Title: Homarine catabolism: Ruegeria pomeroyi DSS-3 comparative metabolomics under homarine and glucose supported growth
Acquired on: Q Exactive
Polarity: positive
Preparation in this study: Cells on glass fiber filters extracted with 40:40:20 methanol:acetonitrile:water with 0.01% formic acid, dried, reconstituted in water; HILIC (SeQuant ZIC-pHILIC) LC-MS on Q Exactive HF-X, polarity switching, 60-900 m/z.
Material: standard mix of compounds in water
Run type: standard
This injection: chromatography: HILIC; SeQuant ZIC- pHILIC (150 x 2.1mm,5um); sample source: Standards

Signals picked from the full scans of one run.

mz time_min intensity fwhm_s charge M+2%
567.0295 12.42 2.3e4 9 - -
345.1157 12.43 8.5e4 10 - -
344.0203 12.43 4.1e4 23 - -
282.0135 12.43 2.9e4 16 - -
406.0082 12.47 4.0e4 4 - -
224.0200 12.47 3.1e4 9 - -
340.1603 12.47 2.3e4 15 - -
222.0224 12.48 2.0e5 8 - -
263.0364 12.48 5.4e4 8 - -
350.0333 12.48 4.6e4 12 - -
279.0139 12.48 3.8e4 6 - -
184.9799 12.48 3.7e4 7 - -
261.0160 12.48 2.9e4 11 - -
307.0262 12.48 2.9e4 6 - -
303.0287 12.48 2.8e4 4 - -
244.0044 12.50 7.6e4 5 - -
291.0312 12.53 2.2e4 8 - -
60.0582 12.55 2.2e5 4 - -
251.0514 12.55 1.1e5 10 1 15
273.0334 12.55 5.8e4 9 - -
267.0290 12.55 2.3e4 8 - -
190.9928 12.56 7.8e4 17 - -
232.0068 12.56 4.8e4 8 - -
271.9992 12.56 3.1e4 8 - -
289.9972 12.58 2.5e4 9 - -
141.0004 12.61 4.6e4 8 - -
257.9741 12.61 2.1e4 25 - -
94.5468 12.64 4.7e4 12 - -
461.1068 12.66 2.2e4 20 - -
443.1346 12.68 4.9e4 19 - -
221.9869 12.68 2.3e4 23 - -
141.0004 12.69 5.0e4 12 - -
112.0621 12.69 3.8e4 23 - -
320.0789 12.69 3.0e4 22 - -
299.9429 12.69 3.0e4 29 - -
94.5457 12.71 5.1e4 8 - -
298.0969 12.71 4.1e4 32 - -
106.0529 12.71 2.7e4 57 - -
289.9584 12.71 2.2e4 19 - -
278.9950 12.72 3.6e4 25 - -
250.0936 12.72 3.6e4 22 - -
240.0223 12.72 2.5e4 25 - -
275.0912 12.72 2.3e4 23 - -
62.9825 12.74 6.6e4 69 - -
425.0444 12.76 1.7e5 35 - -
176.1281 12.76 2.9e4 15 - -
95.0496 12.76 2.7e4 63 - -
311.9663 12.77 2.1e4 21 - -
94.5461 12.79 6.0e4 20 - -
488.0406 12.79 5.7e4 39 - -
462.1407 12.79 4.5e4 15 - -
300.9770 12.79 3.7e4 18 - -
351.1762 12.81 1.3e5 11 - -
338.1810 12.81 1.3e5 12 1 -
354.1758 12.81 2.9e4 14 - -
165.0305 12.81 2.4e4 22 - -
337.0745 12.81 2.3e4 11 - -
293.1230 12.82 1.0e5 12 - -
331.0791 12.82 4.3e4 12 - -
128.0708 12.82 3.0e4 13 - -
171.0652 12.82 2.1e4 11 - -
206.1024 12.84 2.0e5 12 - -
87.0447 12.84 1.8e5 12 - -
189.0759 12.85 1.2e5 13 - -
301.0132 12.87 4.1e4 19 - -
294.1264 12.87 2.3e4 10 - -
171.1380 12.87 2.1e4 48 - -
60.0582 12.89 2.2e5 9 - -
141.0003 12.89 5.1e4 4 - -
218.9728 12.90 3.4e4 16 - -
426.0474 12.90 2.3e4 35 - -
255.0289 12.92 2.3e4 18 - -
368.1551 12.95 8.1e4 12 - -
220.0067 12.95 5.3e4 17 - -
193.0459 12.95 4.7e4 15 - -
206.0741 12.95 4.4e4 14 - -
258.9654 12.95 2.5e4 11 - -
326.1339 12.96 3.4e4 11 - -
338.1446 12.96 2.8e4 13 - -
279.0314 12.96 2.3e4 15 - -
410.1657 12.96 2.2e4 9 - -
120.0908 12.96 2.2e4 29 - -
90.0919 12.98 2.7e5 4 - -
365.1555 12.98 2.6e5 12 - -
103.0870 12.98 2.5e5 4 - -
69.0455 12.98 2.5e5 4 - -
88.0763 12.98 2.5e5 427 - -
89.0715 12.98 2.4e5 4 - -
168.0438 12.98 2.3e5 4 - -
97.0765 12.98 2.3e5 4 - -
159.0765 12.98 2.2e5 4 - -
102.0666 12.98 1.8e5 4 - -
131.0817 12.98 1.7e5 5 - -
115.0869 12.98 1.7e5 4 - -
228.0689 12.98 1.7e5 4 - -
140.0818 12.98 1.7e5 4 - -
113.0713 12.98 1.5e5 4 - -
112.0872 12.98 1.5e5 4 - -
99.0558 12.98 1.4e5 4 - -
87.0559 12.98 1.3e5 4 - -
85.0766 12.98 1.3e5 4 - -
111.0920 12.98 1.3e5 5 - -
176.1394 12.98 1.2e5 4 - -
126.1028 12.98 1.2e5 6 - -
114.0665 12.98 1.1e5 4 - -
127.0867 12.98 9.7e4 4 - -
128.0820 12.98 9.3e4 5 - -
132.1021 12.98 9.2e4 4 - -
129.1024 12.98 9.1e4 7 - -
126.0664 12.98 8.8e4 4 - -
147.0764 12.98 8.7e4 4 - -
100.0874 12.98 8.7e4 4 - -
124.0871 12.98 8.4e4 4 - -
84.0563 12.98 8.2e4 4 - -
99.0921 12.98 7.8e4 4 - -
146.1175 12.98 7.8e4 4 - -
129.0661 12.98 7.4e4 4 - -
222.0232 12.98 7.4e4 4 - -
88.0511 12.98 7.1e4 4 - -
90.0556 12.98 6.8e4 5 - -
179.0353 12.98 6.7e4 4 - -
160.0969 12.98 6.6e4 4 - -
148.0605 12.98 6.4e4 9 - -
158.1175 12.98 6.0e4 5 - -
100.0510 12.98 5.9e4 5 - -
130.0500 12.98 5.4e4 5 - -
92.0712 12.98 5.2e4 6 - -
127.0504 12.98 4.9e4 8 - -
167.0927 12.98 4.8e4 6 - -
133.0608 12.98 4.8e4 5 - -
109.0764 12.98 4.7e4 4 - -
100.0398 12.98 4.7e4 4 - -
245.0957 12.98 4.6e4 6 - -
85.0403 12.98 4.5e4 9 - -
115.0505 12.98 4.3e4 4 - -
116.1073 12.98 4.2e4 74 - -
117.1138 12.98 3.8e4 5 - -
136.0870 12.98 3.8e4 6 - -
72.0451 12.98 3.6e4 6 - -
113.0462 12.98 3.5e4 10 - -
105.0451 12.98 3.3e4 68 - -
250.0511 12.98 3.3e4 12 - -
270.1481 12.98 2.9e4 16 - -
152.0819 12.98 2.8e4 10 - -
127.0616 12.98 2.7e4 8 - -
131.1180 12.98 2.6e4 10 - -
153.0771 12.98 2.6e4 25 - -
130.1229 12.98 2.4e4 13 - -
174.1127 12.98 2.3e4 9 - -
123.0554 12.98 2.3e4 9 - -
108.0574 12.98 2.1e4 17 - -
150.1027 12.98 2.1e4 26 - -
346.0151 12.99 3.6e4 19 - -
305.0010 12.99 2.8e4 14 - -
351.0663 12.99 2.6e4 13 - -
103.0394 13.01 2.1e5 12 - -
345.0584 13.01 1.4e5 10 1 -
283.0189 13.01 1.1e5 15 - -
278.0636 13.01 9.4e4 12 - -
370.0985 13.01 6.8e4 12 1 -
178.9928 13.01 6.7e4 15 - -
239.0513 13.01 6.4e4 16 - -
144.0656 13.01 4.8e4 11 - -
261.0371 13.01 3.7e4 15 - -
198.0249 13.01 3.5e4 17 - -
454.0682 13.01 2.2e4 13 - -
109.0288 13.03 2.3e5 15 1 -
102.1282 13.03 7.5e4 112 - -
392.0802 13.04 4.0e4 15 - -
366.1590 13.04 3.8e4 13 - -
106.0529 13.04 2.8e4 16 - -
365.0595 13.04 2.3e4 15 - -
243.0264 13.06 1.2e5 17 - -
324.0330 13.06 6.1e4 16 - -
207.0054 13.06 2.9e4 15 - -
148.1121 13.06 2.4e4 21 - -
344.9810 13.06 2.2e4 19 - -
290.1234 13.09 3.2e4 12 - -
120.0658 13.10 3.5e4 16 - -
301.0893 13.10 2.2e4 12 - -
106.0529 13.15 2.7e4 23 - -
296.1340 13.17 2.2e4 10 - -
95.0245 13.18 1.2e5 256 - -
427.0955 13.23 7.3e4 22 1 -
222.9526 13.23 2.2e4 14 - -
288.9243 13.25 2.7e4 12 - -
107.0707 13.25 2.2e4 18 - -
120.9725 13.28 1.3e5 86 - -
141.0003 13.28 5.1e4 4 - -
261.9462 13.28 4.7e4 54 - -
112.0621 13.30 4.2e4 18 - -
105.0428 13.31 9.8e4 51 - -
95.0496 13.33 2.8e4 7 - -
154.0444 13.33 2.4e4 40 - -
164.0336 13.33 2.2e4 48 - -
94.5459 13.34 6.0e4 45 - -
359.1385 13.34 2.5e4 17 - -
141.0004 13.36 4.7e4 8 - -
198.0090 13.36 3.2e4 21 - -
244.9346 13.36 3.0e4 54 - -
